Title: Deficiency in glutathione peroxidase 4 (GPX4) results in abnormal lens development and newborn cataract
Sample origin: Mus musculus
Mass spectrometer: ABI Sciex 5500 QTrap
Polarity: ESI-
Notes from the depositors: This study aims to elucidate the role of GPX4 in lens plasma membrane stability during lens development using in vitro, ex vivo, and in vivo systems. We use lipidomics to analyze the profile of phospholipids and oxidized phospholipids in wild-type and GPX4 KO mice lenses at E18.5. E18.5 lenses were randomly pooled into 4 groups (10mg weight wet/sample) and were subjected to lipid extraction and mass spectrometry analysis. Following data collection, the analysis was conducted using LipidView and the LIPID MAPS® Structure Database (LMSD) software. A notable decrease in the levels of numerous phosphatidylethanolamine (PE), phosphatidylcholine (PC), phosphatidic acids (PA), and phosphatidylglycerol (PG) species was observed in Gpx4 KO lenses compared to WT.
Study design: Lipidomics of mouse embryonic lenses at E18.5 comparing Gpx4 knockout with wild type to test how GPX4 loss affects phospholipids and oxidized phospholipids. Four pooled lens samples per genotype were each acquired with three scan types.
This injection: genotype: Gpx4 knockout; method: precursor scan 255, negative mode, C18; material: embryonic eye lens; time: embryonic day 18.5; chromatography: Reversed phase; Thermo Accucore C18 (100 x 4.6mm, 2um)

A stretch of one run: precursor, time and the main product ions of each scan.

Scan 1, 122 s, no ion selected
322.60 246 | 340.89 622 | 358.76 262 | 377.12 98 | 397.60 98 | 482.80 65 | 514.50 360 | 531.82 999 | 540.29 49 | 567.50 65

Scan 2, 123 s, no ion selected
314.50 200 | 322.00 999 | 340.00 599 | 358.86 549 | 382.00 599 | 427.85 250 | 442.00 599 | 580.71 300

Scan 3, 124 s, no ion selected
343.57 370 | 358.62 444 | 370.60 222 | 387.00 444 | 404.30 555 | 431.00 444 | 446.00 888 | 487.00 777 | 532.29 999 | 622.43 370

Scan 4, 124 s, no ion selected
302.69 999 | 320.71 214 | 336.00 285 | 342.67 571 | 358.85 714 | 398.71 214 | 491.40 856 | 532.50 785

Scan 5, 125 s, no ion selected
317.69 378 | 338.71 81 | 359.00 432 | 379.20 216 | 386.43 270 | 405.50 999 | 423.40 162 | 427.00 324 | 469.30 405 | 599.71 81

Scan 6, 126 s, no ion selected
301.21 545 | 343.00 726 | 358.85 151 | 366.00 272 | 402.00 272 | 429.00 636 | 445.79 605 | 539.00 272 | 697.57 303 | 979.80 999

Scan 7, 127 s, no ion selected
320.27 547 | 340.60 659 | 348.40 113 | 358.78 999 | 366.12 264 | 368.00 170 | 418.50 151 | 459.88 659 | 531.80 377 | 554.79 339

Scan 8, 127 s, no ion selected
326.00 97 | 358.77 141 | 379.11 146 | 405.70 127 | 418.79 102 | 452.43 268 | 483.00 54 | 540.37 999 | 573.11 68 | 938.00 58

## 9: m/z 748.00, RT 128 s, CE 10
311.25 353 | 333.18 330 | 334.21 458 | 362.24 191 | 363.95 99 | 473.25 999 | 474.21 274 | 475.30 92 | 543.93 92 | 748.20 709

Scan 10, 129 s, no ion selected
392.49 67 | 409.35 24 | 423.14 38 | 452.22 662 | 480.26 213 | 524.49 33 | 530.36 82 | 540.21 999

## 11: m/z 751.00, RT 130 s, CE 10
321.08 242 | 473.21 999 | 486.96 268 | 502.87 225 | 584.95 255 | 670.88 221 | 690.85 212 | 730.87 355 | 750.84 471 | 751.29 385

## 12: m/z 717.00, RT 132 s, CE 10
469.02 224 | 473.22 572 | 474.22 869 | 502.20 268 | 510.96 224 | 570.91 224 | 656.88 304 | 696.88 311 | 716.88 297 | 717.21 999

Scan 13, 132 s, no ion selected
321.00 24 | 392.73 38 | 452.23 364 | 480.32 529 | 530.68 123 | 540.39 999 | 567.79 22 | 619.40 21

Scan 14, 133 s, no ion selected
425.33 58 | 452.14 247 | 480.18 180 | 530.55 164 | 540.36 999

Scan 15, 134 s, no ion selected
392.80 24 | 426.71 27 | 452.02 73 | 480.21 153 | 521.00 21 | 531.18 70 | 540.27 999 | 580.60 32

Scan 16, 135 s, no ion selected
339.75 22 | 374.50 37 | 392.82 37 | 404.25 20 | 452.09 195 | 480.40 303 | 530.91 64 | 540.39 999

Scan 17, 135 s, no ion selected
358.67 28 | 446.83 40 | 452.17 173 | 480.34 194 | 520.64 25 | 530.81 40 | 540.35 999

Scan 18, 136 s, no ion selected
341.33 43 | 354.25 22 | 384.82 27 | 392.71 59 | 421.06 65 | 452.06 143 | 462.69 38 | 480.20 393 | 530.92 189 | 540.34 999

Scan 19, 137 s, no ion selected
303.50 21 | 333.00 30 | 339.00 38 | 381.88 51 | 443.67 44 | 452.35 277 | 480.17 241 | 530.68 95 | 540.30 999

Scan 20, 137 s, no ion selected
333.30 47 | 340.88 44 | 370.20 25 | 378.66 41 | 393.38 122 | 446.00 28 | 452.03 145 | 480.40 236 | 531.45 104 | 540.31 999

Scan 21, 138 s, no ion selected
359.00 81 | 381.00 36 | 392.11 21 | 418.85 57 | 452.23 298 | 480.26 170 | 531.11 45 | 540.25 999 | 620.00 27

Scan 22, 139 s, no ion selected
319.00 21 | 358.53 28 | 418.43 23 | 451.93 97 | 480.58 386 | 531.41 49 | 540.23 999

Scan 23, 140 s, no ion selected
321.88 50 | 341.40 21 | 362.00 28 | 385.43 32 | 452.86 245 | 480.10 327 | 490.24 60 | 531.00 64 | 540.32 999 | 858.00 32

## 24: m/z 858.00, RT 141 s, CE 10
393.04 517 | 474.38 586 | 549.90 620 | 569.90 344 | 629.91 344 | 653.92 344 | 695.98 413 | 734.05 517 | 772.08 620 | 857.79 999

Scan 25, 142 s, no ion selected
340.75 151 | 358.87 243 | 366.20 66 | 444.86 79 | 452.29 138 | 480.24 545 | 512.00 105 | 520.60 79 | 531.23 401 | 540.35 999

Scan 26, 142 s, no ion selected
340.10 131 | 358.42 251 | 368.60 31 | 398.00 89 | 428.00 84 | 452.32 131 | 480.24 110 | 521.00 110 | 531.00 84 | 540.49 999

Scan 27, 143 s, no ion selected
341.00 124 | 358.82 51 | 380.82 144 | 411.50 51 | 419.12 82 | 442.00 46 | 452.24 247 | 480.16 211 | 531.88 93 | 540.36 999

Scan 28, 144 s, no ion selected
358.83 51 | 368.86 67 | 378.82 56 | 392.60 90 | 404.17 51 | 452.06 123 | 480.29 152 | 512.00 51 | 531.00 101 | 540.32 999

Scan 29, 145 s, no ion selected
302.20 30 | 340.43 38 | 393.00 45 | 431.00 45 | 452.14 200 | 480.12 124 | 518.82 38 | 530.69 268 | 540.47 999 | 579.00 113

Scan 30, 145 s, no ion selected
334.60 27 | 345.40 27 | 398.50 76 | 452.72 143 | 480.76 210 | 512.29 40 | 531.64 45 | 540.12 999

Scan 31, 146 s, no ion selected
319.00 204 | 358.93 73 | 382.00 21 | 441.00 42 | 447.60 31 | 453.08 199 | 480.11 225 | 494.00 78 | 531.00 84 | 540.23 999

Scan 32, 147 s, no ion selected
301.33 21 | 322.25 39 | 334.00 31 | 344.50 94 | 393.80 23 | 399.12 26 | 452.34 170 | 480.10 112 | 513.00 31 | 540.18 999

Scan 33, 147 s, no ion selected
358.17 78 | 373.18 178 | 377.71 78 | 393.00 107 | 400.50 207 | 452.36 178 | 480.18 342 | 532.70 78 | 540.36 999 | 614.00 114

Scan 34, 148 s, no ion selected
321.88 75 | 377.00 160 | 398.12 75 | 402.17 53 | 418.82 53 | 423.38 32 | 427.67 75 | 452.27 150 | 480.29 208 | 540.40 999

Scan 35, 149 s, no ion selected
338.85 32 | 358.78 70 | 404.00 58 | 409.88 38 | 421.50 70 | 480.39 211 | 531.75 51 | 540.48 999

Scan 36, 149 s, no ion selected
314.40 22 | 358.89 26 | 370.00 44 | 391.80 96 | 402.00 59 | 452.18 204 | 480.50 67 | 525.88 100 | 532.00 55 | 540.34 999

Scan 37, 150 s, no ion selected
318.64 382 | 379.25 99 | 390.00 222 | 402.20 49 | 428.00 99 | 444.50 49 | 452.10 185 | 470.50 49 | 480.10 197 | 540.44 999

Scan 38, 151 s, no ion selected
324.33 293 | 360.60 110 | 427.70 192 | 452.07 687 | 467.00 302 | 475.00 82 | 480.41 999 | 516.00 412 | 540.71 541 | 576.71 27

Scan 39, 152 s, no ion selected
321.44 28 | 358.71 28 | 378.88 259 | 396.00 55 | 427.25 111 | 452.33 254 | 480.35 83 | 532.58 42 | 540.07 999 | 552.67 65

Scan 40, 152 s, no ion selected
301.27 71 | 326.40 248 | 344.82 88 | 358.00 80 | 452.72 539 | 464.60 239 | 480.16 168 | 530.00 186 | 540.85 999 | 552.00 133

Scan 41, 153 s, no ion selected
302.75 81 | 319.40 61 | 339.00 182 | 384.78 222 | 395.50 172 | 418.60 61 | 452.29 61 | 480.50 515 | 530.65 232 | 540.24 999

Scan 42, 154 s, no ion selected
319.11 124 | 379.25 71 | 427.87 97 | 436.25 133 | 443.11 168 | 468.00 115 | 540.77 999 | 560.00 106 | 572.25 71 | 589.00 80

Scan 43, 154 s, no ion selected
323.14 266 | 359.42 200 | 364.40 333 | 373.00 266 | 452.12 266 | 464.70 333 | 473.18 222 | 480.50 466 | 530.57 444 | 540.31 999

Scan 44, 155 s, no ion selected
320.30 397 | 338.89 277 | 362.00 96 | 393.21 253 | 444.76 84 | 452.00 217 | 468.36 205 | 480.34 301 | 535.60 72 | 540.34 999

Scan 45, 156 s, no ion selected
314.85 69 | 358.75 139 | 404.20 111 | 420.40 83 | 446.50 55 | 452.09 111 | 480.33 208 | 503.57 139 | 532.50 55 | 540.44 999

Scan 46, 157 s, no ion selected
302.00 242 | 320.50 91 | 361.88 212 | 378.69 212 | 431.43 136 | 452.00 818 | 480.20 242 | 532.71 45 | 540.47 999 | 553.57 151

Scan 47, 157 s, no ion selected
313.00 90 | 319.58 126 | 358.89 84 | 379.08 90 | 404.75 96 | 452.83 54 | 497.12 84 | 527.69 161 | 531.43 60 | 540.39 999

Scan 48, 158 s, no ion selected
358.36 526 | 379.40 473 | 389.17 579 | 419.00 315 | 439.00 631 | 452.61 999 | 480.67 999 | 494.00 552 | 532.00 315 | 540.50 841

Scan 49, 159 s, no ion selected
321.18 203 | 358.55 217 | 367.18 362 | 378.00 188 | 399.15 188 | 406.00 232 | 446.00 232 | 540.14 999 | 686.50 145 | 798.50 232

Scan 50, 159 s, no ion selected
320.89 447 | 329.25 119 | 346.75 119 | 358.91 611 | 418.94 462 | 427.00 209 | 453.00 119 | 469.50 358 | 480.58 134 | 540.39 999

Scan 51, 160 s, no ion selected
313.24 51 | 339.54 162 | 366.88 103 | 382.60 44 | 419.20 73 | 429.00 59 | 452.15 73 | 517.00 88 | 540.33 999 | 647.10 118

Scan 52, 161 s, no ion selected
358.90 999 | 370.00 182 | 383.17 204 | 424.40 340 | 446.60 159 | 451.91 386 | 480.00 272 | 531.94 863 | 540.15 795 | 670.75 340

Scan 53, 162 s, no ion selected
330.00 245 | 358.95 265 | 364.75 163 | 402.12 102 | 406.00 163 | 422.76 285 | 451.04 999 | 480.12 285 | 532.36 102 | 540.34 693

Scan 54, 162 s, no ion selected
334.86 171 | 359.21 300 | 381.25 214 | 425.25 114 | 452.00 128 | 479.78 157 | 506.20 57 | 531.00 57 | 540.29 999 | 742.20 228

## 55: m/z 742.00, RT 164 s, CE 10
326.10 446 | 347.05 446 | 373.05 383 | 401.98 510 | 424.87 999 | 455.90 383 | 473.88 723 | 494.05 446 | 575.90 829 | 723.83 829

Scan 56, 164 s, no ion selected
314.64 100 | 318.50 80 | 387.76 140 | 398.93 999 | 431.00 240 | 479.95 539 | 505.25 300 | 540.54 799

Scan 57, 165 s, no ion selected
319.77 458 | 340.69 291 | 358.70 458 | 405.14 250 | 442.00 250 | 480.07 333 | 507.40 250 | 531.60 250 | 540.29 999 | 656.00 937

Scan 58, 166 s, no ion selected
301.71 81 | 319.80 108 | 358.29 324 | 399.00 486 | 420.50 162 | 428.00 216 | 448.88 378 | 452.64 135 | 532.00 486 | 540.54 999

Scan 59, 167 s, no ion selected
321.19 548 | 334.71 145 | 358.59 999 | 404.43 177 | 428.40 242 | 452.25 113 | 459.60 97 | 480.27 306 | 540.13 773 | 799.00 145

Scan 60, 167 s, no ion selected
302.29 46 | 322.90 492 | 339.00 323 | 358.94 999 | 462.00 200 | 480.36 77 | 492.00 246 | 532.71 292 | 540.20 615 | 570.60 108

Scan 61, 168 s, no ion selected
342.00 92 | 346.43 77 | 359.00 230 | 398.00 61 | 452.31 108 | 489.25 61 | 520.00 61 | 540.17 999 | 579.00 69 | 598.00 92

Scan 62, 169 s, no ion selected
324.84 866 | 343.40 999 | 355.15 166 | 360.00 266 | 379.57 500 | 398.36 166 | 428.50 133 | 445.00 533 | 472.50 599 | 540.62 966

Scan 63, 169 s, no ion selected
333.40 224 | 343.60 179 | 350.71 45 | 359.16 268 | 455.50 30 | 471.00 60 | 480.14 164 | 540.36 999 | 592.64 75 | 684.40 104

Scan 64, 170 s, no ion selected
322.29 43 | 341.00 300 | 385.40 86 | 445.64 71 | 480.64 314 | 489.60 86 | 540.24 999

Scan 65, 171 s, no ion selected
342.82 509 | 361.60 436 | 386.91 400 | 399.00 545 | 424.79 381 | 451.64 91 | 480.85 200 | 488.00 164 | 498.75 145 | 540.36 999

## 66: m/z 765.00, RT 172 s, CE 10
414.90 319 | 436.99 425 | 448.87 701 | 500.90 531 | 518.98 680 | 560.88 383 | 580.85 680 | 604.96 319 | 620.97 361 | 764.89 999

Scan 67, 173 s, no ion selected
304.69 132 | 314.71 28 | 342.69 132 | 358.27 179 | 378.60 113 | 392.75 75 | 459.75 75 | 489.00 75 | 531.58 85 | 540.55 999

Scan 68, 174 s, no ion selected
314.43 178 | 325.40 107 | 338.33 143 | 358.73 803 | 366.86 214 | 373.70 428 | 419.71 54 | 432.75 143 | 540.36 999

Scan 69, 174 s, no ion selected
300.25 160 | 342.75 280 | 359.40 240 | 382.25 480 | 424.82 200 | 432.43 440 | 444.00 559 | 453.00 200 | 480.22 220 | 540.82 999

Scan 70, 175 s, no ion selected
323.40 105 | 358.97 999 | 401.00 105 | 405.73 683 | 423.25 140 | 452.60 140 | 463.50 421 | 480.60 123 | 540.17 631 | 551.50 70

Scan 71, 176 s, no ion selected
322.50 118 | 391.83 147 | 398.17 411 | 480.29 88 | 506.25 220 | 531.50 59 | 540.46 999 | 571.00 353

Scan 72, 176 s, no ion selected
302.71 117 | 318.89 91 | 357.68 402 | 364.80 104 | 390.50 169 | 426.00 260 | 456.00 104 | 480.42 117 | 540.42 999 | 561.18 130

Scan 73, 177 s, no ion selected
340.00 266 | 358.15 333 | 378.50 250 | 398.19 266 | 406.86 433 | 447.40 300 | 452.62 200 | 511.86 333 | 530.25 133 | 540.20 999

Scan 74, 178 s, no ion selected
301.40 233 | 316.75 266 | 342.60 400 | 362.00 400 | 384.12 333 | 406.25 500 | 467.00 400 | 480.45 500 | 528.00 400 | 540.15 999

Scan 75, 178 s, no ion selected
303.50 93 | 314.00 93 | 321.75 186 | 358.93 976 | 389.40 139 | 399.00 279 | 413.25 186 | 469.50 372 | 480.58 418 | 540.43 999

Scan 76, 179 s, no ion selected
302.85 156 | 321.57 624 | 338.50 125 | 342.00 250 | 356.00 125 | 406.69 437 | 418.91 250 | 443.50 874 | 480.29 94 | 540.07 999

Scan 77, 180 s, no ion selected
302.86 300 | 320.14 575 | 338.89 325 | 358.74 999 | 382.29 599 | 400.00 749 | 419.12 500 | 480.21 475 | 540.29 375 | 683.00 225

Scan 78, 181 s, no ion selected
322.43 428 | 342.22 314 | 358.78 542 | 367.20 771 | 399.00 599 | 422.60 685 | 463.00 685 | 479.88 342 | 540.34 999 | 646.00 571

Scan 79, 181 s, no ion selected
301.67 129 | 341.25 129 | 358.49 419 | 381.10 258 | 406.75 129 | 427.06 177 | 446.00 193 | 466.00 290 | 479.95 693 | 540.37 999

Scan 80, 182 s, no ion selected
320.75 240 | 330.00 120 | 358.35 180 | 386.00 40 | 401.22 220 | 480.12 120 | 491.50 180 | 530.00 150 | 540.54 999 | 631.29 60

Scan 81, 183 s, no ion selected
301.57 156 | 334.00 125 | 358.56 999 | 480.33 125 | 529.00 187 | 540.61 968 | 609.50 31 | 632.40 94

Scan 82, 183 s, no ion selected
303.88 245 | 322.00 491 | 337.07 245 | 359.14 876 | 376.24 123 | 480.58 158 | 501.20 70 | 540.27 999

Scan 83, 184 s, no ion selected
315.00 999 | 322.80 48 | 334.85 131 | 359.13 309 | 379.60 416 | 398.29 36 | 406.00 107 | 480.40 143 | 494.12 214 | 540.14 333

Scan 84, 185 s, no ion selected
339.00 164 | 354.88 82 | 379.25 110 | 398.36 68 | 422.71 41 | 480.50 657 | 540.15 999 | 798.00 110

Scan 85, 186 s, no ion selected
360.93 586 | 387.71 55 | 401.00 238 | 480.12 110 | 531.29 82 | 540.59 999

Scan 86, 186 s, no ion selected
315.00 123 | 318.60 74 | 338.64 210 | 358.93 123 | 378.80 210 | 428.12 173 | 435.50 123 | 480.58 222 | 531.06 419 | 540.29 999

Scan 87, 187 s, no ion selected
322.17 185 | 338.50 703 | 400.75 148 | 465.25 148 | 480.69 259 | 495.80 148 | 540.66 999

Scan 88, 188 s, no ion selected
319.00 112 | 359.36 62 | 412.00 150 | 423.00 75 | 428.00 225 | 490.40 75 | 506.40 75 | 518.00 75 | 532.80 50 | 540.03 999

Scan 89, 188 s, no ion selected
302.85 102 | 315.00 469 | 358.71 306 | 381.38 449 | 404.00 163 | 417.25 163 | 436.50 122 | 480.22 224 | 532.11 306 | 540.53 999

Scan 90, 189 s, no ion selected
314.12 146 | 339.50 73 | 343.18 487 | 359.10 366 | 444.82 219 | 479.86 999 | 490.80 97 | 527.64 414 | 540.17 341 | 623.64 122

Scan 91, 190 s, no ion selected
325.25 110 | 336.40 110 | 341.50 493 | 354.24 96 | 359.00 205 | 388.12 287 | 429.50 301 | 480.38 137 | 492.00 164 | 540.74 999

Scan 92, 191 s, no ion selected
302.00 176 | 314.60 206 | 358.76 206 | 398.50 176 | 407.00 617 | 427.25 558 | 451.40 176 | 480.36 588 | 531.60 206 | 540.13 999

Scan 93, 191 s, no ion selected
326.00 444 | 341.90 166 | 378.71 980 | 402.27 333 | 417.50 74 | 463.64 314 | 480.89 130 | 540.40 999 | 572.50 222 | 708.43 185

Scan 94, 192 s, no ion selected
339.12 424 | 359.00 363 | 362.87 787 | 399.36 151 | 439.50 242 | 479.82 303 | 535.00 484 | 540.75 999

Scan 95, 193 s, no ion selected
302.00 182 | 342.69 318 | 358.88 999 | 383.50 954 | 405.00 91 | 421.75 204 | 473.25 182 | 480.24 159 | 540.17 613 | 554.80 91

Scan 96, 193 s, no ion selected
320.00 163 | 339.00 571 | 362.00 163 | 386.00 82 | 406.00 245 | 428.86 224 | 459.40 122 | 479.46 184 | 491.00 82 | 540.16 999

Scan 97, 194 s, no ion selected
314.76 518 | 338.92 314 | 344.60 111 | 359.18 426 | 404.65 481 | 410.00 333 | 423.31 389 | 426.69 259 | 480.64 185 | 540.52 999

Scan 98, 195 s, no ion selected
301.20 55 | 418.50 219 | 427.82 137 | 452.00 287 | 479.15 68 | 492.85 68 | 540.41 999 | 552.00 329 | 629.36 68 | 738.36 68

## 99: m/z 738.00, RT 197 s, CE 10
354.98 329 | 380.96 784 | 387.95 417 | 458.12 443 | 459.00 379 | 493.93 341 | 549.85 493 | 553.88 493 | 717.86 468 | 737.85 999

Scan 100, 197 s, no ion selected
328.82 131 | 367.18 131 | 387.25 158 | 409.36 263 | 424.15 131 | 427.64 223 | 443.60 368 | 480.36 131 | 531.86 145 | 540.55 999

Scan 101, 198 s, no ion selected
318.60 266 | 332.71 289 | 343.20 178 | 360.00 444 | 371.12 311 | 378.14 266 | 426.00 688 | 480.38 533 | 540.22 999 | 553.40 133

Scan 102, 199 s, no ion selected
318.40 146 | 322.50 73 | 342.60 183 | 364.82 122 | 384.60 73 | 479.67 670 | 508.00 49 | 540.75 999

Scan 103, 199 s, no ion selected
320.00 583 | 358.67 222 | 375.00 250 | 399.09 721 | 441.54 500 | 447.50 166 | 463.40 166 | 512.14 305 | 531.64 139 | 540.17 999

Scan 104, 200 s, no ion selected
314.09 170 | 334.43 213 | 358.74 659 | 370.00 191 | 398.87 170 | 402.43 213 | 419.00 468 | 480.24 999 | 532.29 446 | 540.36 638

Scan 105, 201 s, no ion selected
342.00 406 | 358.20 68 | 397.12 339 | 402.00 68 | 481.23 440 | 535.00 68 | 540.63 999 | 619.29 51 | 953.40 102

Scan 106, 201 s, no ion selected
319.09 388 | 336.00 313 | 341.93 343 | 358.96 999 | 398.50 358 | 445.50 119 | 540.08 581 | 560.00 60

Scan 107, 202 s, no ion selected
321.40 91 | 334.93 151 | 339.88 212 | 387.00 182 | 399.47 166 | 422.11 469 | 426.00 121 | 480.17 136 | 488.00 182 | 540.51 999

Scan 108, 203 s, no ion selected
313.83 315 | 341.91 561 | 361.14 298 | 378.15 88 | 398.93 175 | 402.82 158 | 452.11 123 | 480.67 140 | 500.50 105 | 540.14 999

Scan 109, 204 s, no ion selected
314.17 162 | 330.00 59 | 357.53 162 | 370.20 59 | 424.33 206 | 460.50 59 | 540.60 999 | 574.00 176 | 615.00 59 | 641.00 309

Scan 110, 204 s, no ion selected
343.80 125 | 358.88 999 | 375.00 562 | 402.67 250 | 445.00 187 | 463.71 187 | 480.00 562 | 494.69 437 | 540.18 968 | 557.40 187

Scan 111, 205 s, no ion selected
313.87 244 | 320.50 355 | 339.80 200 | 354.00 178 | 358.35 289 | 380.00 178 | 427.29 289 | 445.38 999 | 462.60 400 | 540.23 555

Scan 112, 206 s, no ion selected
305.00 400 | 320.00 266 | 334.82 333 | 341.12 999 | 386.57 333 | 399.57 333 | 480.67 266 | 504.76 233 | 540.29 500 | 575.83 300

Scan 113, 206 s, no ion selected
322.25 166 | 330.75 133 | 338.68 183 | 380.45 133 | 407.31 233 | 422.76 117 | 480.78 233 | 540.19 999 | 552.00 133 | 566.50 266

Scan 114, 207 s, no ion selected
321.57 159 | 340.00 127 | 357.36 79 | 405.00 999 | 418.36 79 | 427.14 190 | 449.15 587 | 480.15 79 | 516.15 79 | 540.15 666

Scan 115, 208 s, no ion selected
305.00 225 | 334.00 200 | 339.11 400 | 397.07 549 | 404.00 300 | 424.00 200 | 430.50 674 | 451.64 125 | 491.25 200 | 540.40 999

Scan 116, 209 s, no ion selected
302.82 444 | 322.50 240 | 340.60 111 | 362.64 92 | 440.00 148 | 444.50 74 | 452.10 426 | 491.71 407 | 533.43 185 | 540.67 999

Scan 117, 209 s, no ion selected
323.00 259 | 340.67 86 | 357.75 432 | 391.73 222 | 431.80 49 | 442.60 99 | 475.00 111 | 490.40 74 | 520.00 99 | 540.28 999

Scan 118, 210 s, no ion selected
302.60 98 | 321.10 557 | 343.25 246 | 359.40 98 | 398.25 246 | 443.29 49 | 471.50 65 | 480.05 229 | 540.11 999 | 668.50 33
